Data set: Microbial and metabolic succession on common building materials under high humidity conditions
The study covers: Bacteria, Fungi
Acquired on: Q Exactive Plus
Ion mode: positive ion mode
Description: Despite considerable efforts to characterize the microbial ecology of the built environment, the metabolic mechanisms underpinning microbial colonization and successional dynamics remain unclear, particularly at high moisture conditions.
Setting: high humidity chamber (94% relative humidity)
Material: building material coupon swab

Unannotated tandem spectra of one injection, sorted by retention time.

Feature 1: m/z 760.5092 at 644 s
55.070 ... 5
72.896 ... 5
89.060 ... 26
90.018 ... 5
119.159 ... 5
133.086 ... 11
137.130 ... 7
259.266 ... 7
266.092 ... 7
322.156 ... 6
323.158 ... 11
334.153 ... 30
368.257 ... 100
369.205 ... 8
369.255 ... 12
402.219 ... 12
403.218 ... 8

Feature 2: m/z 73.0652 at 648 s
52.051 ... 21
62.648 ... 17
68.480 ... 19
73.065 ... 100

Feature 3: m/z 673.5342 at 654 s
75.027 ... 100
89.060 ... 6
93.037 ... 23
117.073 ... 37
286.219 ... 15
304.230 ... 23
328.265 ... 9

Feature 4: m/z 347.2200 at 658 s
75.026 ... 100
76.026 ... 7
76.030 ... 3
93.037 ... 24
117.073 ... 28
230.211 ... 6
245.116 ... 8
286.219 ... 51
287.221 ... 19
304.229 ... 56
305.231 ... 19

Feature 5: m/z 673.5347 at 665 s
75.027 ... 100
93.037 ... 28
117.073 ... 39
267.122 ... 6
286.219 ... 12
304.229 ... 26
323.185 ... 4
328.265 ... 13

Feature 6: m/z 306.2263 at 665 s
57.070 ... 4
75.027 ... 23
76.026 ... 8
77.023 ... 6
93.037 ... 9
178.094 ... 5
243.231 ... 10
261.242 ... 5
287.221 ... 100
288.218 ... 32
306.229 ... 55

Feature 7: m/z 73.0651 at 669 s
54.354 ... 38
57.595 ... 44
66.744 ... 37
67.131 ... 42
73.065 ... 100

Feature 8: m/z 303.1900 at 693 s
69.070 ... 3
161.059 ... 4
229.122 ... 9
246.120 ... 7
247.132 ... 100
248.135 ... 11
286.219 ... 15
303.194 ... 8

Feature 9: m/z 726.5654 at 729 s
75.950 ... 6
89.060 ... 10
253.314 ... 8
368.258 ... 100
369.261 ... 12
617.400 ... 7
660.404 ... 10

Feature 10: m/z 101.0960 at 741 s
55.914 ... 10
58.066 ... 26
59.061 ... 100
74.097 ... 13

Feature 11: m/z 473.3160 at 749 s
72.913 ... 3
90.019 ... 4
114.092 ... 5
137.112 ... 3
148.809 ... 4
305.129 ... 36
329.069 ... 4
361.190 ... 100
361.231 ... 5
362.195 ... 19
417.258 ... 5

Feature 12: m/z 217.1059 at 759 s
54.000 ... 5
111.044 ... 15
155.070 ... 37
173.081 ... 36
217.104 ... 100

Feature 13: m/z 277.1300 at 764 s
90.021 ... 3
105.018 ... 4
115.039 ... 9
129.018 ... 21
133.050 ... 16
153.877 ... 4
157.049 ... 100

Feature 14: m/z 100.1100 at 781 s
55.055 ... 25
59.061 ... 47
83.086 ... 100
100.112 ... 51

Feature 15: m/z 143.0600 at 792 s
69.045 ... 61
75.027 ... 17
93.037 ... 7
143.063 ... 100

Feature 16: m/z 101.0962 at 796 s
58.066 ... 10
59.061 ... 100
63.064 ... 7
74.097 ... 6

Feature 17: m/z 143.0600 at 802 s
54.980 ... 3
69.045 ... 64
75.027 ... 28
143.063 ... 100

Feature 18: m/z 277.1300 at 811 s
90.020 ... 6
113.930 ... 7
115.039 ... 14
129.018 ... 14
157.049 ... 100
197.786 ... 6

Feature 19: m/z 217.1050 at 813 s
90.020 ... 5
111.044 ... 7
155.070 ... 11
173.080 ... 26
217.104 ... 100

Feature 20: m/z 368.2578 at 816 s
148.807 ... 7
185.168 ... 6
279.160 ... 11
301.141 ... 38
317.113 ... 11
328.266 ... 35
338.339 ... 100
339.343 ... 28
346.275 ... 34
360.321 ... 10
368.260 ... 71

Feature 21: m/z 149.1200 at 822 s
59.050 ... 62
65.039 ... 6
73.065 ... 97
121.028 ... 100

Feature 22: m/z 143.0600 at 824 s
69.045 ... 48
75.027 ... 24
90.020 ... 4
108.053 ... 4
136.113 ... 4
136.859 ... 4
136.871 ... 4
143.063 ... 100

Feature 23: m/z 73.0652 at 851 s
50.637 ... 39
51.551 ... 46
52.065 ... 41
52.244 ... 40
69.336 ... 41
69.732 ... 42
73.065 ... 100

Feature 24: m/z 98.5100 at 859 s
56.965 ... 100
57.026 ... 5
79.018 ... 33
88.005 ... 6
88.023 ... 9
93.885 ... 5

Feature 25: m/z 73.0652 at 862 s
51.452 ... 9
51.842 ... 9
52.593 ... 8
53.419 ... 11
55.055 ... 21
56.050 ... 43
58.231 ... 9
58.537 ... 9
59.719 ... 9
65.250 ... 9
70.997 ... 11
73.065 ... 100

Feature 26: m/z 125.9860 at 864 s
56.965 ... 7
67.935 ... 18
81.070 ... 6
84.938 ... 4
84.960 ... 100
85.946 ... 10
108.962 ... 6
109.101 ... 4

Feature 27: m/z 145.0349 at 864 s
62.930 ... 4
78.997 ... 5
84.960 ... 4
85.946 ... 5
100.112 ... 18
103.956 ... 25
104.009 ... 29
121.966 ... 16
122.019 ... 100
126.972 ... 11

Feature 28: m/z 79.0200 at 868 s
56.965 ... 24
61.011 ... 11
63.998 ... 55
67.510 ... 5
68.261 ... 6
79.022 ... 100

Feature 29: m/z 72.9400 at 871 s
50.636 ... 52
53.421 ... 52
53.723 ... 40
55.055 ... 100
56.050 ... 94
56.192 ... 45
72.938 ... 78

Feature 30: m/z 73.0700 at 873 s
50.636 ... 96
60.263 ... 100
61.690 ... 85
63.496 ... 87
